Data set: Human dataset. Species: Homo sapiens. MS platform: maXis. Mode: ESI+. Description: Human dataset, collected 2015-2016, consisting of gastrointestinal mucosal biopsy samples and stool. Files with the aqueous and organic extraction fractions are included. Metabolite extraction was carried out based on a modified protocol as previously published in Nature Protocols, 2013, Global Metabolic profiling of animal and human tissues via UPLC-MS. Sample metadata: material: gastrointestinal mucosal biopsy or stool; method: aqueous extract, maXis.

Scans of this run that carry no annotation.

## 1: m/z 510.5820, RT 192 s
    110.0703:999
    129.1018:306
    136.0745:791
    155.0793:294
    175.1173:504
    201.0864:378
    209.1024:479
    257.1586:300
    287.1342:296
    337.2007:378
    365.1874:584
    408.2309:388
    417.2474:401
    488.2810:590

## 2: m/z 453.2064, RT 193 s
    120.0850:89
    172.1102:74
    181.1618:80
    196.0586:68
    203.0389:64
    261.1682:70
    317.7005:70
    327.2019:63
    335.1055:64
    341.2332:86
    341.9629:65
    414.1547:113
    439.1857:64
    453.2078:999

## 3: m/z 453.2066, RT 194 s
    102.0564:82
    110.0717:83
    120.0795:101
    129.1039:175
    166.0834:79
    173.1328:81
    196.1143:139
    197.1345:78
    215.0743:79
    243.9512:78
    276.0992:80
    436.7190:80
    447.1993:93
    453.2080:999

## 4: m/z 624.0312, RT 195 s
    477.9876:49
    540.0045:128
    558.0156:45
    622.0287:999

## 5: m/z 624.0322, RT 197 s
    477.9874:42
    540.0037:117
    622.0287:999

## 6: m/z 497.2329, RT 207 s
    110.0700:173
    119.0721:117
    129.1017:128
    145.0616:105
    156.0115:148
    207.1152:114
    285.0127:122
    322.9674:162
    358.9904:117
    360.9799:166
    376.9578:125
    487.2343:128
    495.2348:130
    497.2318:999

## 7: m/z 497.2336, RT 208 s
    168.0804:60
    209.0909:75
    220.1470:62
    226.1001:60
    227.1141:56
    232.1265:57
    256.0824:60
    298.2003:57
    358.9878:91
    360.9446:75
    402.6701:59
    410.1395:58
    428.2449:59
    497.2348:999

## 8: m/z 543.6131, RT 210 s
    127.0505:320
    129.1015:666
    147.1117:203
    213.0863:595
    222.1236:235
    226.1552:866
    246.1796:271
    277.0920:296
    284.1243:417
    303.1092:227
    325.2198:281
    383.1908:278
    497.2238:999
    498.2278:359

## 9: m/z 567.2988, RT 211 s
    108.0449:97
    127.0864:54
    129.1020:92
    155.0810:68
    156.0109:999
    157.0130:54
    183.1513:47
    227.1022:101
    257.1592:56
    285.0194:941
    286.0229:133
    287.0164:148
    427.1622:51
    540.2451:54

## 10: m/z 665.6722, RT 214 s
    141.1000:242
    155.0798:368
    156.0094:469
    199.1065:396
    200.1064:263
    227.1024:318
    252.1312:219
    285.0174:368
    323.1726:292
    415.7276:343
    455.2104:223
    492.7711:529
    493.2735:276
    622.0243:999

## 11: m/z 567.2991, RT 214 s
    108.0438:95
    156.0107:999
    157.0131:64
    285.0198:885
    286.0234:66
    287.0169:163

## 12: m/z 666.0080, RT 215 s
    106.0530:234
    129.1022:424
    155.0847:312
    156.0101:330
    169.1307:352
    227.0959:236
    312.1540:241
    323.1648:287
    357.2083:239
    358.9834:332
    397.1731:290
    438.2337:254
    622.0266:999
    623.0257:281

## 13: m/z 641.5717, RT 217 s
    129.1017:999
    155.0821:315
    198.1225:332
    199.1081:369
    216.1340:683
    226.1178:523
    227.1042:514
    256.1644:209
    258.0876:196
    269.1244:160
    297.1904:420
    315.2011:465
    377.1457:216
    498.2648:277

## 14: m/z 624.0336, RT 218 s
    477.9878:46
    540.0049:105
    622.0288:999

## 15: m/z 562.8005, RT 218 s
    119.0505:185
    120.0633:200
    129.1019:631
    136.0767:999
    155.0808:594
    159.0958:177
    227.0987:209
    230.1482:222
    232.0812:163
    265.1195:232
    268.1371:175
    318.1413:368
    492.2744:326
    547.2719:192

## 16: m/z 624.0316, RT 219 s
    477.9880:50
    540.0046:120
    558.0145:42
    622.0291:999

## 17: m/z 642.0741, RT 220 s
    120.0646:250
    129.1016:999
    155.0796:243
    198.1248:269
    199.1060:611
    216.1357:228
    227.1041:304
    230.1486:230
    256.1622:239
    373.1891:194
    498.2697:192
    595.3434:185
    602.0181:598
    611.3486:177

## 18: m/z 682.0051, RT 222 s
    110.0686:298
    115.0891:255
    129.1006:564
    159.0915:999
    175.1195:276
    186.1267:255
    187.0839:211
    198.1244:309
    199.1059:222
    216.1322:346
    226.1203:229
    256.1631:205
    386.1776:226
    550.3146:266

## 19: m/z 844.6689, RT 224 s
    129.1019:992
    183.1512:194
    198.1239:424
    199.1075:382
    210.1605:197
    216.1325:700
    226.1160:742
    227.1058:309
    297.1892:358
    315.2016:999
    377.1511:211
    498.2682:281
    611.3493:202
    707.3116:194

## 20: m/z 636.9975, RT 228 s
    129.1017:999
    155.0810:326
    199.1041:530
    215.1004:235
    227.1007:557
    242.1846:268
    268.1289:416
    295.1756:317
    323.1675:340
    324.1595:277
    330.6790:293
    466.2271:284
    569.3094:521
    602.0231:295

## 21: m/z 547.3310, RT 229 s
    111.0561:171
    111.0980:184
    120.0792:187
    129.1010:479
    133.0855:926
    134.0867:342
    155.0805:204
    155.1176:301
    173.1275:209
    177.1104:999
    185.1279:167
    213.0855:171
    269.1160:220
    300.1119:202

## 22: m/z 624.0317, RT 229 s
    477.9884:43
    540.0050:120
    622.0287:999

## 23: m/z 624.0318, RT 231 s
    477.9878:46
    540.0045:114
    622.0293:999

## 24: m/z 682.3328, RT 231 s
    127.0857:257
    129.0997:366
    159.0912:999
    160.0972:225
    199.1046:561
    201.0878:260
    227.1004:253
    270.1045:297
    288.1203:204
    296.1649:223
    350.2166:211
    353.2142:236
    363.2057:209
    623.0230:236

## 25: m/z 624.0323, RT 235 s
    477.9883:49
    540.0049:113
    622.0289:999

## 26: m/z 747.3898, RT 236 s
    129.1015:738
    155.0820:477
    199.1076:404
    227.1030:750
    230.1476:406
    268.1282:528
    329.2159:400
    370.7014:946
    393.2100:404
    492.2806:999
    643.3384:439
    646.3521:485
    740.3925:983
    741.3995:568

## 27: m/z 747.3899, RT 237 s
    129.1022:999
    136.0762:353
    155.0815:289
    230.1497:328
    323.1709:355
    370.6996:404
    371.2010:279
    393.2141:405
    492.2783:951
    493.2816:308
    586.3149:351
    688.3953:280
    740.3895:824
    741.3910:569

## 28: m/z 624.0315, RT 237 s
    477.9883:46
    540.0047:128
    622.0285:999

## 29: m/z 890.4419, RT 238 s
    155.0812:303
    169.0962:308
    199.1061:581
    201.0697:557
    211.1443:433
    227.1009:814
    230.1471:292
    272.1623:317
    340.1835:721
    540.2459:379
    620.8208:374
    720.8551:459
    755.3887:725
    890.4417:999

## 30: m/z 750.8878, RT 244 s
    129.1025:999
    136.0756:449
    155.0807:341
    173.1254:280
    201.1226:279
    227.1026:358
    230.1496:337
    250.1168:280
    378.1985:623
    474.2704:292
    492.2788:492
    547.2870:440
    601.3157:293
    688.4006:265

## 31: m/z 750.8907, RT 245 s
    129.1016:999
    136.0746:406
    155.0814:430
    227.1015:306
    230.1480:255
    265.1204:309
    268.1291:395
    323.1712:287
    378.1994:437
    393.2123:307
    492.2792:910
    493.2830:348
    601.3189:396
    658.3372:287

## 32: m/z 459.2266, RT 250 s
    110.0704:999
    120.0794:583
    130.0853:234
    136.0758:901
    166.0612:211
    166.0862:213
    192.1017:252
    225.0938:213
    235.1166:235
    237.1209:405
    253.0922:329
    282.1218:217
    285.1294:235
    400.1586:224

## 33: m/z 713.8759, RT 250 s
    129.1010:788
    136.0777:503
    155.0798:348
    169.0973:422
    169.1319:554
    173.1286:494
    185.0876:436
    197.1277:660
    230.1497:999
    296.1918:433
    312.1438:371
    329.2155:355
    492.7661:403
    543.7640:394

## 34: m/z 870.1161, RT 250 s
    129.0998:241
    169.1323:941
    197.1274:999
    198.1305:185
    227.1036:276
    286.1361:223
    296.1938:515
    318.1418:221
    466.2245:191
    547.2854:269
    646.3541:220
    755.3913:511
    756.3973:207
    856.4283:224

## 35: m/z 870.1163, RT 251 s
    129.1011:293
    169.1314:517
    173.0792:160
    197.1284:999
    227.1009:261
    230.1536:183
    268.1320:196
    296.1978:225
    323.1691:151
    419.1921:161
    547.2880:149
    601.3237:194
    740.3904:188
    755.3876:269

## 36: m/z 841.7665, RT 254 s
    129.1034:425
    136.0744:306
    169.1325:999
    199.1079:351
    323.1763:354
    371.2008:411
    419.1862:478
    421.1989:296
    466.2280:282
    547.2888:347
    592.2966:280
    642.3628:399
    660.3738:277
    755.3872:581

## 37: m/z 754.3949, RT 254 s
    120.0798:272
    129.1016:999
    155.0829:212
    169.1329:314
    230.1480:334
    250.1181:259
    268.1298:240
    323.1678:255
    378.2004:451
    393.2123:378
    474.2736:359
    492.2779:565
    601.3077:242
    658.3394:290

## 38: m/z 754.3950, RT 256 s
    129.1018:999
    136.0757:351
    155.0812:322
    169.1344:300
    230.1482:378
    237.1226:216
    268.1288:270
    295.1728:215
    378.1980:464
    393.2127:311
    474.2685:293
    492.2816:790
    547.2884:210
    658.3381:225

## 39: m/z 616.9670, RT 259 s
    110.0716:344
    120.0786:334
    136.0748:495
    166.0629:158
    235.1185:395
    237.1235:999
    238.1280:230
    265.1143:442
    282.1175:189
    289.9461:159
    371.1942:170
    413.9722:175
    540.0046:253
    558.0118:183

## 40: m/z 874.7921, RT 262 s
    129.0993:328
    155.0788:332
    169.1320:999
    173.1311:292
    197.1278:765
    198.1309:411
    199.1040:328
    268.1255:250
    268.1968:277
    296.1975:371
    318.1426:292
    391.1939:281
    660.3721:382
    858.4451:254

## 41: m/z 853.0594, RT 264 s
    104.0521:609
    235.0550:310
    256.1298:306
    258.0887:354
    292.0778:521
    305.0993:718
    408.1071:331
    431.1375:486
    465.1264:999
    466.1306:301
    467.2228:294
    485.2344:333
    588.3071:358
    768.8962:358

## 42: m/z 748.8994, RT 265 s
    120.0810:308
    147.1105:404
    181.0963:334
    186.0856:238
    208.1073:409
    209.0925:999
    248.1557:322
    296.1572:212
    310.1669:290
    446.2592:591
    622.0222:252
    636.3396:419
    637.3390:214
    739.8995:218

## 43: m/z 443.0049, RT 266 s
    110.0711:203
    127.0878:188
    129.1000:999
    130.0862:169
    143.0826:502
    155.0789:383
    173.1278:232
    183.1132:223
    201.1224:895
    213.0884:527
    226.1529:193
    229.1197:199
    265.1649:167
    283.1735:164

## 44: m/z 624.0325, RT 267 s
    477.9875:45
    540.0047:124
    622.0291:999

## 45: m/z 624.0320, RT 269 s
    477.9883:57
    540.0042:136
    558.0153:48
    622.0284:999

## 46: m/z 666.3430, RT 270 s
    129.1009:141
    130.0661:85
    133.0735:52
    136.0742:55
    138.0710:52
    214.1174:57
    330.1463:63
    364.7644:54
    413.9729:56
    446.1156:56
    540.0052:60
    558.0279:56
    622.0268:999
    623.0298:117

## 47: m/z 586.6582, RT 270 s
    120.0804:442
    129.1015:999
    136.0742:254
    155.0813:219
    186.0855:206
    187.0715:280
    199.1078:310
    204.0969:230
    226.1186:277
    227.1015:254
    233.1595:406
    536.3249:340
    558.0157:251
    566.3665:256

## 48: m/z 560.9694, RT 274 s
    110.0691:133
    146.0591:215
    155.0825:150
    159.0918:196
    166.0594:180
    188.0697:999
    205.0956:198
    209.1387:147
    223.1539:153
    237.1330:585
    251.1515:107
    328.1495:115
    350.2160:189
    356.1461:112

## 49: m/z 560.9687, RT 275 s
    110.0703:161
    129.1018:155
    146.0590:260
    159.0904:278
    166.0608:205
    188.0700:999
    189.0735:122
    199.1078:123
    205.0981:157
    209.1382:120
    220.1056:159
    237.1338:345
    350.2173:206
    452.2666:94

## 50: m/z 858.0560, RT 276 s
    104.0534:254
    129.1003:461
    199.1056:258
    235.0534:350
    256.1299:259
    292.0788:359
    305.0978:644
    339.1721:257
    357.1764:447
    408.1117:391
    431.1389:363
    465.1267:999
    536.1619:242
    776.3901:315

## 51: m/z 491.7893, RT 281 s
    102.0679:262
    133.0845:999
    144.0763:495
    146.0928:269
    166.0900:435
    177.1107:953
    188.1026:248
    221.1391:293
    240.1105:258
    277.0981:219
    313.2067:246
    375.2010:316
    419.2175:254
    469.2488:212

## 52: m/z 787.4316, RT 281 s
    120.0807:203
    129.1006:999
    159.0771:229
    167.0801:287
    195.1080:263
    197.1250:221
    199.1060:485
    201.1266:237
    227.1012:308
    233.1620:444
    254.1458:234
    261.1581:380
    444.2157:268
    740.3773:196

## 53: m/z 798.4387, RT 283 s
    129.1016:999
    141.0676:156
    155.0839:330
    185.0883:186
    199.1082:410
    200.1006:153
    226.1196:242
    227.1031:462
    238.1168:178
    341.1443:172
    430.1890:190
    450.2336:154
    565.3362:153
    758.9350:161

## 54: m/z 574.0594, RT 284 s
    110.0701:481
    129.1014:488
    141.0993:251
    159.0893:849
    164.1184:227
    166.0579:280
    170.0578:233
    186.1227:343
    220.1078:229
    237.1335:999
    238.1306:267
    382.2104:233
    451.2666:224
    453.2581:238

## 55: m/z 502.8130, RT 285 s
    102.0668:205
    117.0882:84
    124.0794:134
    129.1002:102
    133.0843:999
    146.0939:124
    155.1004:116
    166.0901:166
    177.1112:295
    178.1148:83
    199.1222:102
    221.1359:173
    283.1721:106
    391.1932:133

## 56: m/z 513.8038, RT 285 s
    124.0811:164
    129.1030:149
    133.0852:804
    144.0759:763
    155.0955:185
    166.0893:263
    177.1115:999
    188.0996:143
    221.1370:328
    233.0665:150
    240.1075:165
    251.0750:139
    277.0956:207
    491.2630:177

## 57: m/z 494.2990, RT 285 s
    102.0677:461
    103.0448:139
    116.0720:165
    124.0791:446
    129.0999:146
    133.0849:999
    146.0929:230
    155.0930:210
    177.0625:141
    178.1142:202
    245.0703:139
    318.3671:139
    327.7057:133
    358.1918:144

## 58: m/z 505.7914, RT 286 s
    89.0756:187
    102.0653:183
    120.0793:259
    133.0839:999
    140.9942:221
    144.0787:427
    146.0929:259
    155.1004:219
    166.0891:168
    177.1124:572
    212.0938:181
    221.1374:263
    303.1396:177
    419.2123:263

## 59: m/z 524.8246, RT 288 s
    102.0657:328
    111.0727:132
    124.0798:355
    129.0998:151
    133.0852:735
    136.0584:137
    146.0929:320
    155.0974:252
    175.0970:192
    177.1111:999
    199.1223:143
    219.1264:138
    221.1333:153
    481.2751:179

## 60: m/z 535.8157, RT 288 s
    102.0694:148
    124.0811:161
    129.1038:143
    131.0708:274
    133.0851:924
    144.0759:476
    155.0963:123
    166.0892:309
    175.0947:215
    177.1111:999
    188.1027:122
    221.1377:260
    243.1158:114
    331.1703:121

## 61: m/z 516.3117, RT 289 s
    89.0612:144
    102.0679:436
    110.0717:100
    111.0729:198
    120.0800:119
    124.0790:600
    131.0695:107
    133.0856:999
    146.0926:322
    155.1007:246
    164.1169:91
    177.1111:235
    221.1379:102
    222.9964:93

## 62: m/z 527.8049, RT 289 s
    102.0671:231
    117.0922:90
    124.0792:155
    129.1012:127
    133.0848:999
    144.0764:430
    146.0953:114
    155.0985:216
    166.0900:367
    177.1114:764
    221.1360:190
    226.1532:88
    331.1725:116
    435.2212:102

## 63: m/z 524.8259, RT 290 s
    102.0679:207
    110.0725:111
    129.0992:157
    131.0687:129
    133.0847:912
    144.0765:303
    146.0921:198
    155.0968:197
    166.0901:133
    177.1107:999
    199.1239:97
    221.1368:136
    331.1607:106
    463.2410:87

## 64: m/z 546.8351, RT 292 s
    102.0673:152
    124.0803:137
    133.0854:999
    144.0765:320
    146.0934:234
    155.0986:187
    166.0900:187
    175.0953:126
    177.1120:792
    178.1157:80
    188.1009:76
    221.1370:216
    265.1624:84
    283.1719:90

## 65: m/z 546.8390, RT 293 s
    102.0678:181
    124.0797:188
    133.0852:999
    134.0875:62
    144.0749:206
    146.0934:108
    166.0890:99
    177.1115:449
    178.1138:73
    188.1013:61
    199.1242:85
    221.1359:207
    226.1509:60
    331.1704:61

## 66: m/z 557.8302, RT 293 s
    102.0666:170
    124.0806:138
    133.0861:999
    134.0916:97
    144.0752:557
    155.0991:87
    166.0890:384
    175.0957:80
    177.1119:614
    188.1036:216
    221.1357:199
    243.1536:111
    251.0823:77
    391.1898:74

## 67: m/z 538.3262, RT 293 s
    102.0672:549
    110.0738:92
    111.0718:114
    124.0805:233
    133.0853:999
    134.0868:85
    142.0939:88
    146.0913:229
    155.0978:157
    159.1015:88
    175.0947:93
    177.1096:410
    178.1110:83
    185.1229:68

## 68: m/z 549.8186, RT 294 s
    102.0685:194
    117.0902:81
    131.0724:86
    133.0854:999
    134.0882:106
    144.0769:320
    155.0985:203
    166.0901:227
    177.1132:366
    188.1084:171
    221.1416:136
    287.1461:140
    463.2503:89
    479.2443:94

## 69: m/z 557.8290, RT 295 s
    91.0184:214
    120.0821:300
    129.1012:274
    133.0838:999
    144.0769:343
    166.0890:295
    177.1109:324
    199.1818:303
    226.1580:277
    227.1742:432
    248.0791:219
    326.2355:264
    420.4283:216
    445.2133:211

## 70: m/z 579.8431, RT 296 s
    124.0805:89
    133.0856:999
    134.0882:82
    144.0759:462
    155.0989:98
    166.0899:305
    175.0940:84
    177.1111:953
    178.1149:117
    188.1039:178
    210.1161:77
    221.1369:162
    507.2728:79
    569.3106:68

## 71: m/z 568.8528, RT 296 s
    102.0674:202
    124.0800:146
    131.0684:78
    133.0857:999
    134.0896:55
    144.0761:161
    146.0952:52
    155.0989:195
    166.0882:122
    175.0961:76
    177.1117:482
    178.1151:109
    199.1249:72
    221.1387:168

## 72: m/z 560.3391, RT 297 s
    102.0666:385
    113.0614:54
    124.0806:329
    133.0857:999
    134.0887:95
    146.0916:217
    155.0973:265
    159.1019:76
    168.1032:88
    175.0956:101
    177.1133:451
    219.1219:60
    221.1351:81
    226.1569:52

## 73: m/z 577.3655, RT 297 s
    102.0655:144
    117.0898:75
    124.0796:226
    131.0715:87
    133.0846:999
    144.0759:418
    146.0927:99
    155.0990:142
    166.0902:195
    177.1105:582
    188.1044:136
    210.1159:70
    221.1373:235
    331.1785:70

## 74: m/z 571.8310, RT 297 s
    102.0689:254
    124.0807:316
    131.0699:150
    133.0866:999
    144.0758:546
    146.0924:120
    155.0976:155
    166.0900:156
    177.1113:920
    199.0922:152
    221.1379:168
    265.1651:111
    305.1520:127
    482.2686:117

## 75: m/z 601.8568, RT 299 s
    89.0590:55
    102.0665:90
    124.0802:95
    133.0855:999
    134.0896:103
    144.0764:558
    155.0981:96
    166.0891:311
    177.1116:680
    178.1149:62
    188.1024:194
    210.1154:94
    221.1383:270
    265.1638:61

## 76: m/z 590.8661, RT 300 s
    102.0665:227
    117.0908:68
    124.0808:219
    133.0859:999
    134.0888:97
    144.0761:365
    146.0925:127
    155.0991:171
    166.0893:157
    175.0960:69
    177.1120:733
    178.1144:62
    199.1237:79
    221.1382:161

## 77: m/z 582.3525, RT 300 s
    102.0672:371
    115.0760:76
    124.0796:310
    131.0675:76
    133.0852:999
    134.0876:92
    146.0929:200
    155.0978:203
    168.1087:50
    175.0950:74
    177.1117:375
    199.1243:100
    213.0852:62
    221.1361:70

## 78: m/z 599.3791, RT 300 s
    102.0673:136
    124.0812:129
    133.0858:999
    144.0762:661
    146.0921:84
    155.0980:258
    166.0890:293
    175.0964:89
    177.1110:896
    178.1134:87
    188.1021:215
    199.1251:133
    210.1142:86
    221.1380:207

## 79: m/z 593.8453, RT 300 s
    102.0680:199
    117.0913:97
    124.0780:240
    129.1044:100
    133.0853:999
    134.0882:126
    144.0765:427
    155.0971:133
    166.0901:250
    177.1114:727
    178.1167:115
    188.1046:109
    199.1217:119
    221.1367:215

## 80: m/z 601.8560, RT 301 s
    102.0676:102
    124.0819:94
    129.1032:90
    133.0859:999
    144.0764:379
    146.0913:86
    166.0882:294
    173.1290:100
    177.1110:494
    178.1190:84
    188.1033:150
    222.1407:86
    243.1219:120
    569.2983:105

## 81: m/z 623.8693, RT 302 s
    133.0852:68
    144.0764:41
    177.1114:51
    477.9875:58
    540.0045:115
    622.0288:999

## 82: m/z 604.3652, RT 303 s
    102.0676:411
    111.0722:92
    117.0910:51
    124.0811:354
    131.0685:65
    133.0852:999
    134.0883:89
    146.0928:197
    155.0985:265
    159.1060:46
    175.0966:70
    177.1119:468
    178.1153:77
    221.1389:69

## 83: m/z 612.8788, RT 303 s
    102.0679:169
    124.0803:191
    131.0703:77
    133.0856:999
    144.0762:230
    146.0924:108
    155.0984:168
    166.0896:151
    177.1116:640
    178.1152:80
    188.1013:107
    199.1257:71
    221.1378:148
    265.1651:98

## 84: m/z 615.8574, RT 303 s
    102.0664:201
    124.0798:151
    131.0709:83
    133.0855:999
    134.0882:146
    144.0773:364
    146.0939:106
    155.0975:95
    166.0894:400
    175.0951:85
    177.1121:621
    178.1155:117
    188.1029:201
    221.1385:268

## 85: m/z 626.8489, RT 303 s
    120.0800:39
    133.0850:219
    144.0773:133
    166.0889:60
    177.1113:154
    188.1020:70
    210.1141:36
    221.1371:36
    331.1712:28
    623.0350:53
    624.0322:201
    624.3400:43
    625.0335:44
    626.8478:999

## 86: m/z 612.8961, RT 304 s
    102.0691:151
    124.0852:138
    129.1059:93
    133.0889:999
    144.0801:75
    146.0973:107
    155.1029:88
    166.0957:121
    175.1015:96
    177.1169:480
    183.1552:79
    186.0938:67
    199.1304:67
    221.1444:165

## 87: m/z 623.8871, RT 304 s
    478.0016:44
    540.0206:110
    622.0470:999

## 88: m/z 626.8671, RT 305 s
    102.0699:395
    124.0842:272
    131.0736:78
    133.0893:999
    146.0981:160
    155.1026:216
    175.0997:51
    177.1167:494
    178.1209:76
    199.1296:81
    221.1428:105
    623.0492:71
    624.0539:256
    625.0548:54

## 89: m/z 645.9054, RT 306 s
    102.0703:141
    124.0847:84
    133.0899:999
    144.0810:503
    155.1037:99
    166.0948:354
    177.1176:725
    178.1201:67
    188.1084:200
    199.1311:68
    210.1221:139
    221.1459:241
    265.1734:81
    309.2010:68

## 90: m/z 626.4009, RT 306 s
    102.0702:434
    111.0764:87
    124.0839:295
    133.0900:999
    134.0941:74
    146.0981:207
    155.1037:229
    168.1122:85
    175.1014:85
    177.1181:434
    221.1453:94
    541.0261:98
    623.0516:883
    624.0523:308

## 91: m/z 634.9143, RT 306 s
    102.0712:183
    113.0646:57
    124.0848:132
    133.0904:999
    134.0941:72
    144.0814:198
    146.0975:98
    155.1026:203
    166.0939:117
    175.1035:59
    177.1176:517
    178.1193:91
    199.1293:58
    221.1455:240
